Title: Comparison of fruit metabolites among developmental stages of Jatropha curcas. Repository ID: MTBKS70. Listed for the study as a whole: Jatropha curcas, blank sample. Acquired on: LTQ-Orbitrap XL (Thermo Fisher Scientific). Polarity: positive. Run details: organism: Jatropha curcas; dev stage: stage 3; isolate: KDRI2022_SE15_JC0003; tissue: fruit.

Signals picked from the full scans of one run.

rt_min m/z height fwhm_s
18.52 947.382 8.0e4 10
18.52 384.165 7.6e4 8
18.52 218.549 7.4e4 10
18.52 383.072 7.2e4 12
18.52 147.047 6.6e4 7
18.52 147.047 6.2e4 9
18.52 721.172 5.6e4 10
18.52 192.069 5.6e4 10
18.52 366.067 4.3e4 8
18.52 279.063 3.8e4 16
18.55 1006.210 1.6e5 10
18.55 339.128 5.4e4 8
18.55 339.089 5.2e4 9
18.55 288.017 4.7e4 12
18.55 350.092 4.4e4 10
18.55 881.230 4.1e4 8
18.58 439.032 4.2e4 10
18.61 668.109 2.2e5 18
18.61 389.239 1.0e5 9
18.61 500.308 6.4e4 7
18.61 288.192 4.5e4 9
18.64 302.207 1.4e5 10
18.64 1155.277 1.2e5 10
18.64 235.185 1.1e5 46
18.64 235.175 9.6e4 14
18.64 952.105 7.1e4 11
18.64 1141.085 4.8e4 8
18.64 415.448 4.0e4 28
18.67 177.034 4.1e5 10
18.67 121.122 4.1e5 216
18.67 611.161 1.9e5 11
18.67 307.092 7.8e4 10
18.67 135.102 5.0e4 11
18.67 563.934 4.5e4 17
18.74 406.164 2.3e5 29
18.74 445.266 1.1e5 8
18.74 411.700 7.5e4 21
18.74 209.117 3.8e4 15
18.77 185.081 2.5e5 10
18.77 347.134 1.9e5 10
18.77 265.155 1.2e5 9
18.77 411.951 8.0e4 24
18.77 775.099 7.1e4 19
18.80 893.214 9.5e4 9
18.80 329.175 7.2e4 9
18.80 793.110 6.1e4 15
18.80 546.278 6.1e4 51
18.80 207.985 5.4e4 35
18.80 868.217 4.5e4 7
18.80 792.126 4.2e4 15
18.80 652.115 4.0e4 7
18.83 355.102 1.2e5 11
18.83 619.093 9.4e4 15
18.83 541.615 7.9e4 24
18.83 487.287 4.7e4 9
18.86 235.186 7.4e4 64
18.86 603.027 5.5e4 15
18.86 829.219 5.4e4 13
18.86 595.166 5.2e4 11
18.86 415.198 4.4e4 21
18.89 297.040 5.7e4 44
18.89 282.222 5.7e4 41
18.89 553.261 3.6e4 24
18.92 1184.128 3.6e5 18
18.92 974.147 1.1e5 9
18.92 637.104 1.0e5 13
18.92 957.121 7.9e4 9
18.92 307.092 6.5e4 9
18.92 204.027 5.8e4 34
18.92 412.202 4.7e4 17
18.92 567.171 3.9e4 11
18.96 114.091 1.4e5 16
18.96 420.186 8.0e4 11
18.96 330.565 6.8e4 9
18.96 1100.988 4.3e4 9
18.96 130.159 4.1e4 38
18.96 1211.252 4.0e4 9
18.98 272.150 2.5e5 7
18.98 245.186 1.4e5 9
18.98 400.217 9.1e4 11
18.98 270.191 5.8e4 9
18.98 1161.293 4.5e4 7
18.98 338.551 4.1e4 9
19.01 388.254 1.5e5 7
19.01 603.132 6.6e4 11
19.04 361.050 1.1e5 9
19.04 151.039 7.3e4 32
19.04 374.144 7.2e4 9
19.04 407.055 6.4e4 9
19.04 235.175 5.7e4 20
19.04 206.047 5.2e4 7
19.04 291.078 3.9e4 5
19.07 216.094 7.3e4 7
19.07 139.039 7.1e4 11
19.07 1401.190 5.0e4 7
19.07 185.534 3.6e4 5
19.10 169.049 1.5e5 9
19.10 323.634 1.0e5 9
19.10 165.055 9.8e4 9
19.10 909.208 6.1e4 7
19.10 344.134 5.8e4 7
19.10 613.176 5.0e4 13
19.10 327.107 4.4e4 9
19.13 819.089 1.3e5 22
19.13 1006.137 6.0e4 14
19.13 534.936 3.7e4 22
19.17 871.266 1.8e5 9
19.17 431.250 7.0e4 9
19.17 352.187 5.3e4 9
19.17 125.986 4.8e4 46
19.17 579.150 4.4e4 9
19.20 805.255 2.6e5 7
19.20 439.081 1.3e5 11
19.20 822.282 7.9e4 7
19.20 641.166 5.1e4 9
19.20 829.213 4.7e4 9
19.23 873.282 4.1e5 7
19.23 507.108 3.4e5 9
19.23 419.134 3.3e5 9
19.23 890.308 2.4e5 7
19.23 1028.484 1.5e5 9
19.23 525.118 1.1e5 9
19.23 456.118 1.1e5 7
19.23 567.165 1.1e5 9
19.23 400.218 8.0e4 9
19.23 267.086 8.0e4 7
19.23 553.113 7.3e4 9
19.23 227.128 6.5e4 11
19.23 273.076 6.4e4 16
19.23 401.123 6.1e4 9
19.23 279.076 5.2e4 9
19.23 167.013 5.1e4 43
19.23 454.171 4.8e4 7
19.23 258.563 4.4e4 7
19.23 357.097 4.0e4 7
19.23 406.207 3.7e4 7
19.26 1389.227 8.4e4 10
19.26 324.642 7.7e4 9
19.29 797.047 2.6e5 9
19.29 725.208 1.0e5 9
19.29 1073.241 9.6e4 9
19.29 984.095 7.2e4 7
19.29 931.105 5.8e4 11
19.31 661.061 1.9e5 7
19.31 287.149 9.8e4 9
19.31 659.085 8.5e4 7
19.31 358.542 6.6e4 7
19.31 565.155 6.1e4 12
19.31 1128.965 4.3e4 7
19.34 467.154 2.9e5 7
19.34 1419.164 1.7e5 7
19.34 855.270 5.8e4 9
19.34 814.069 5.3e4 7
19.37 364.655 4.4e5 7
19.37 840.696 1.3e5 5
19.37 977.047 1.1e5 16
19.37 1023.053 1.0e5 20
19.37 857.973 1.0e5 18
19.37 525.023 8.7e4 22
19.37 509.047 5.0e4 20
19.37 1037.105 4.8e4 16
19.37 509.540 4.1e4 18
19.40 975.071 2.7e5 18
19.40 516.535 1.1e5 18
19.40 991.046 1.1e5 27
19.40 532.543 9.5e4 8
19.40 993.078 8.8e4 13
19.40 1286.457 5.0e4 18
19.40 163.075 4.2e4 10
19.40 965.069 3.7e4 15
19.43 783.089 2.5e5 13
19.43 783.042 1.7e5 7
19.43 783.100 1.6e5 15
19.43 537.550 9.3e4 20
19.43 783.128 5.1e4 13
19.45 765.183 1.8e5 10
19.45 783.004 5.3e4 11
19.45 1241.224 4.5e4 7
19.45 328.008 4.4e4 8
19.45 783.018 4.1e4 15
19.45 1012.127 4.0e4 15
19.48 998.148 6.0e4 13
19.48 326.011 5.5e4 8
19.51 524.521 1.6e5 20
19.51 976.075 1.2e5 18
19.51 992.576 1.1e5 13
19.51 784.099 4.1e4 15
19.51 1441.113 3.8e4 11
19.54 537.048 2.0e5 18
19.54 1286.958 8.1e4 20
19.54 508.546 7.2e4 20
19.54 992.049 4.9e4 16
19.54 1064.080 4.4e4 16
19.59 245.186 1.8e5 8
19.59 389.217 1.7e5 8
19.59 227.164 8.2e4 12
19.59 565.155 5.5e4 7
19.59 209.154 4.1e4 13
19.65 1111.111 3.9e5 10
19.65 639.083 1.4e5 10
19.65 616.059 7.9e4 10
19.65 1133.093 7.8e4 10
19.65 1131.148 5.9e4 7
19.65 603.532 5.3e4 10
19.65 1222.101 4.7e4 10
19.65 1093.100 4.1e4 8
19.65 1149.067 4.1e4 10
19.65 1170.148 4.1e4 12
19.65 307.092 3.8e4 9
19.65 910.647 3.8e4 8
19.67 637.103 1.2e5 10
19.67 545.046 7.2e4 12
19.67 379.197 5.2e4 7
19.70 432.280 7.1e4 7
19.73 325.139 1.4e5 9
19.73 195.065 7.9e4 9
19.73 619.093 6.8e4 14
19.73 400.217 5.2e4 9
19.73 282.021 5.0e4 314
19.76 977.110 3.1e5 14
19.76 281.138 1.9e5 7
19.76 1189.180 1.2e5 14
19.76 1151.103 7.8e4 12
19.76 421.203 6.6e4 7
19.76 916.985 6.5e4 12
19.76 1164.158 4.8e4 11
19.76 1037.168 4.7e4 11
19.79 625.064 1.0e5 12
19.79 633.050 5.0e4 12
19.79 612.537 4.5e4 14
19.79 1240.111 4.3e4 16
19.79 917.319 3.9e4 11
19.82 145.050 4.3e5 42
19.82 389.217 2.2e5 7
19.82 654.130 1.1e5 9
19.82 267.180 4.4e4 14
19.82 1155.101 3.8e4 9
19.85 507.113 7.4e4 10
19.85 485.092 4.6e4 11
19.85 916.650 4.0e4 12
19.85 312.238 3.7e4 19
19.88 452.198 1.0e5 7
19.91 815.094 1.0e5 9
19.91 193.143 7.6e4 31
19.91 1103.085 4.8e4 10
19.91 235.175 4.8e4 33
19.91 1002.142 3.8e4 5
19.94 296.034 1.6e5 10
19.94 315.065 9.0e4 8
19.94 238.201 8.9e4 18
19.94 322.568 7.5e4 7
19.94 185.044 6.5e4 12
19.94 153.026 5.7e4 10
19.94 330.554 4.7e4 7
19.94 374.229 4.7e4 7
19.96 359.229 1.6e5 9
19.96 1115.106 5.4e4 18
19.96 255.008 3.9e4 8
19.96 1302.155 3.7e4 8
19.99 725.208 3.3e5 9
19.99 595.166 1.8e5 9
19.99 235.175 6.4e4 30
19.99 162.031 3.9e4 10
20.02 451.123 1.3e5 14
20.02 153.018 4.6e4 7
20.02 433.113 4.5e4 12
20.02 330.239 4.5e4 12
20.02 378.044 4.1e4 19
20.05 587.139 1.5e5 11
20.05 1152.138 1.3e5 11
20.05 675.114 1.2e5 11
20.05 1209.294 1.1e5 7
20.05 342.565 8.7e4 9
20.05 627.132 8.6e4 9
20.05 1112.487 6.3e4 7
20.05 1226.320 5.3e4 7
20.05 332.218 4.1e4 9
20.08 335.571 5.2e4 11
20.08 867.213 4.5e4 9
20.11 291.086 1.5e5 11
20.11 820.092 7.7e4 25
20.14 833.105 7.4e4 14
20.14 863.976 6.9e4 21
20.14 1295.964 6.0e4 21
20.14 538.065 5.2e4 25
20.14 282.020 3.8e4 19
20.17 1006.137 1.3e5 31
20.17 991.135 8.4e4 25
20.20 1009.056 8.6e4 23
20.20 864.645 6.6e4 19
20.20 147.044 5.8e4 9
20.20 533.526 3.9e4 23
20.20 265.034 3.8e4 7
20.23 546.053 1.7e5 23
20.23 554.039 7.5e4 19
20.23 990.073 4.4e4 23
20.23 1295.462 4.3e4 26
20.25 819.089 2.0e5 26
20.25 864.311 9.8e4 23
20.25 801.053 5.6e4 10
20.25 525.540 5.3e4 21
20.25 1064.079 5.3e4 19
20.25 1082.090 4.1e4 21
20.25 864.980 4.0e4 15
20.28 633.072 6.5e4 14
20.28 541.615 5.7e4 77
20.28 476.307 5.7e4 9
20.28 316.223 5.4e4 7
20.31 993.082 1.8e5 25
20.31 969.084 1.6e5 12
20.31 302.207 7.1e4 9
20.31 801.111 7.0e4 17
20.31 188.107 4.8e4 7
20.31 945.121 3.9e4 16
20.34 235.186 7.2e4 56
20.34 801.041 5.2e4 25
20.40 975.095 3.2e5 12
20.40 603.543 8.7e4 12
20.43 1127.106 2.9e5 12
20.43 1149.088 1.1e5 12
20.43 624.056 1.1e5 12
20.43 1109.095 9.6e4 12
20.43 746.393 8.3e4 9
20.43 632.043 7.3e4 11
20.43 147.044 4.6e4 9
20.43 1165.062 4.4e4 12
20.43 1186.144 4.0e4 9
20.43 1238.097 3.9e4 16
20.46 339.107 2.2e5 11
20.46 833.106 7.8e4 11
20.46 570.225 6.3e4 7
20.46 850.131 4.4e4 11
20.49 389.217 1.1e5 7
20.49 319.152 1.0e5 7
20.49 478.224 8.7e4 7
20.49 209.154 4.8e4 9
20.49 835.102 4.2e4 30
20.52 412.218 4.0e5 8
20.52 257.138 1.5e5 10
20.52 775.099 6.7e4 21
20.52 295.102 6.7e4 7
20.52 419.149 5.5e4 7
20.52 263.149 5.4e4 9
20.52 1419.201 4.6e4 8
20.52 217.073 4.5e4 7
20.52 927.111 3.8e4 19
20.55 449.122 1.3e5 10
20.55 512.711 6.3e4 7
20.57 471.090 9.6e4 10
20.57 332.218 8.9e4 8
20.57 272.530 8.1e4 8
20.57 468.081 7.5e4 7
20.57 921.167 6.8e4 7
20.57 1018.137 6.2e4 23
20.57 374.229 5.8e4 7
20.57 1401.191 4.7e4 10
20.57 256.556 4.4e4 8
20.57 329.064 3.7e4 8
20.60 590.114 3.0e5 10
20.60 264.544 1.5e5 8
20.60 353.663 5.4e4 7
20.60 1034.466 5.0e4 16
20.63 346.164 7.3e4 7
20.66 959.101 2.0e5 10
20.66 831.089 2.0e5 21
20.69 834.099 8.4e4 33
20.69 1175.064 4.4e4 19
20.69 592.540 4.1e4 14
20.69 469.175 4.0e4 7
20.69 792.126 3.9e4 26
20.72 397.169 8.2e4 9
20.72 1127.083 5.3e4 16
20.75 251.034 1.1e5 82
20.75 551.853 7.0e4 21
20.75 907.193 6.2e4 9
20.75 179.013 5.9e4 32
20.78 177.034 4.2e5 93
20.78 171.149 3.1e5 64
20.78 579.149 3.0e5 8
20.78 130.008 2.5e5 60
20.78 818.412 1.6e5 85
20.78 546.278 6.9e4 20
20.78 1123.678 6.3e4 28
20.78 434.202 6.0e4 9
20.78 1118.723 5.8e4 83
20.78 438.085 5.6e4 9
20.78 297.040 4.9e4 26
20.78 201.008 4.6e4 36
20.78 282.021 3.8e4 36
20.81 302.207 3.5e5 7
20.81 849.761 1.5e5 7
20.81 481.229 7.7e4 7
20.81 520.333 6.6e4 9
20.81 1274.138 6.1e4 9
20.81 633.072 5.0e4 18
20.81 834.407 4.6e4 33
20.81 151.039 4.1e4 50
20.84 619.093 1.4e5 11
20.84 812.420 6.9e4 40
20.84 235.175 6.4e4 40
